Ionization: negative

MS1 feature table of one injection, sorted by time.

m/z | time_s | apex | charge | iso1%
619.423 | 2939 | 3.8e3 | 1 | 35
1049.294 | 2944 | 3.2e3 | - | -
1372.752 | 2946 | 2.0e3 | - | -
728.274 | 2948 | 2.8e3 | - | -
732.982 | 2948 | 2.7e3 | - | -
222.765 | 2948 | 2.4e3 | - | -
344.979 | 2948 | 1.1e3 | - | -
329.020 | 2950 | 2.6e3 | - | -
453.041 | 2951 | 7.8e3 | - | -
931.464 | 2951 | 5.8e3 | - | -
734.980 | 2953 | 5.2e3 | - | -
845.483 | 2953 | 4.3e3 | - | -
885.458 | 2955 | 1.3e4 | 1 | 49
192.528 | 2955 | 5.0e3 | - | -
271.047 | 2955 | 4.2e3 | - | -
407.036 | 2956 | 1.2e4 | - | -
447.025 | 2956 | 1.1e4 | - | -
416.992 | 2956 | 4.1e3 | - | -
620.990 | 2956 | 3.5e3 | - | -
679.667 | 2958 | 1.1e4 | - | -
1035.168 | 2958 | 1.1e4 | - | -
1101.392 | 2958 | 1.1e4 | - | -
785.081 | 2958 | 8.8e3 | - | -
352.985 | 2958 | 8.4e3 | - | -
271.054 | 2958 | 5.7e3 | - | -
271.070 | 2958 | 5.6e3 | - | -
469.007 | 2958 | 5.6e3 | - | -
169.525 | 2958 | 4.9e3 | - | -
543.104 | 2958 | 4.2e3 | - | -
271.049 | 2958 | 4.0e3 | - | -
271.082 | 2958 | 2.9e3 | - | -
574.982 | 2958 | 2.7e3 | - | -
1087.267 | 2960 | 1.2e4 | 1 | 63
307.038 | 2960 | 1.1e4 | - | -
869.118 | 2960 | 7.6e3 | - | -
272.890 | 2960 | 7.1e3 | - | -
606.126 | 2960 | 6.0e3 | - | -
688.052 | 2960 | 4.4e3 | - | -
151.004 | 2961 | 1.2e4 | - | -
271.736 | 2961 | 1.2e4 | - | -
826.189 | 2961 | 1.1e4 | 2 | 121
350.987 | 2961 | 1.1e4 | - | -
652.197 | 2961 | 7.9e3 | - | -
605.052 | 2961 | 7.7e3 | - | -
269.253 | 2961 | 7.0e3 | - | -
187.040 | 2961 | 6.1e3 | - | -
543.151 | 2961 | 5.8e3 | - | -
1037.167 | 2961 | 5.2e3 | - | -
271.073 | 2961 | 4.9e3 | - | -
932.466 | 2961 | 4.4e3 | - | -
370.986 | 2961 | 4.1e3 | - | -
461.989 | 2961 | 3.8e3 | - | -
245.516 | 2961 | 3.0e3 | - | -
271.039 | 2961 | 2.4e3 | - | -
271.087 | 2961 | 2.3e3 | - | -
767.093 | 2963 | 1.0e4 | 1 | 50
227.071 | 2963 | 1.0e4 | - | -
642.154 | 2963 | 1.0e4 | - | -
643.055 | 2963 | 8.8e3 | - | -
633.100 | 2963 | 7.8e3 | - | -
272.894 | 2963 | 7.3e3 | - | -
494.031 | 2963 | 7.3e3 | - | -
1102.396 | 2963 | 5.4e3 | - | -
562.019 | 2963 | 5.1e3 | - | -
787.077 | 2963 | 4.7e3 | - | -
355.014 | 2963 | 4.6e3 | - | -
1372.754 | 2963 | 4.0e3 | - | -
271.051 | 2963 | 3.2e3 | - | -
627.004 | 2963 | 2.8e3 | - | -
271.374 | 2963 | 2.6e3 | - | -
271.033 | 2963 | 2.1e3 | - | -
492.034 | 2964 | 1.2e4 | - | -
375.026 | 2964 | 4.5e3 | - | -
310.087 | 2964 | 4.0e3 | - | -
309.035 | 2964 | 3.9e3 | - | -
329.020 | 2964 | 3.9e3 | - | -
355.023 | 2964 | 3.7e3 | - | -
601.357 | 2964 | 3.3e3 | - | -
689.162 | 2968 | 6.3e3 | - | -
516.013 | 2968 | 3.6e3 | - | -
845.486 | 2968 | 2.6e3 | - | -
865.300 | 2971 | 3.2e3 | - | -
1100.690 | 2973 | 2.6e3 | - | -
877.335 | 2978 | 4.9e3 | - | -
866.304 | 2978 | 1.3e3 | - | -
394.108 | 2988 | 8.4e3 | - | -
160.957 | 2988 | 6.3e3 | - | -
242.944 | 2988 | 1.2e3 | - | -
174.956 | 2991 | 1.1e3 | - | -
350.917 | 2993 | 2.4e3 | - | -
440.929 | 2996 | 3.0e3 | - | -
356.934 | 2996 | 2.3e3 | - | -
162.954 | 2999 | 4.4e3 | - | -
687.269 | 3001 | 1.2e3 | - | -
469.245 | 3004 | 1.6e3 | - | -
1099.686 | 3007 | 3.3e3 | - | -
484.078 | 3007 | 3.0e3 | - | -
301.072 | 3007 | 3.0e3 | - | -
416.908 | 3009 | 1.7e3 | - | -
287.953 | 3009 | 1.3e3 | - | -
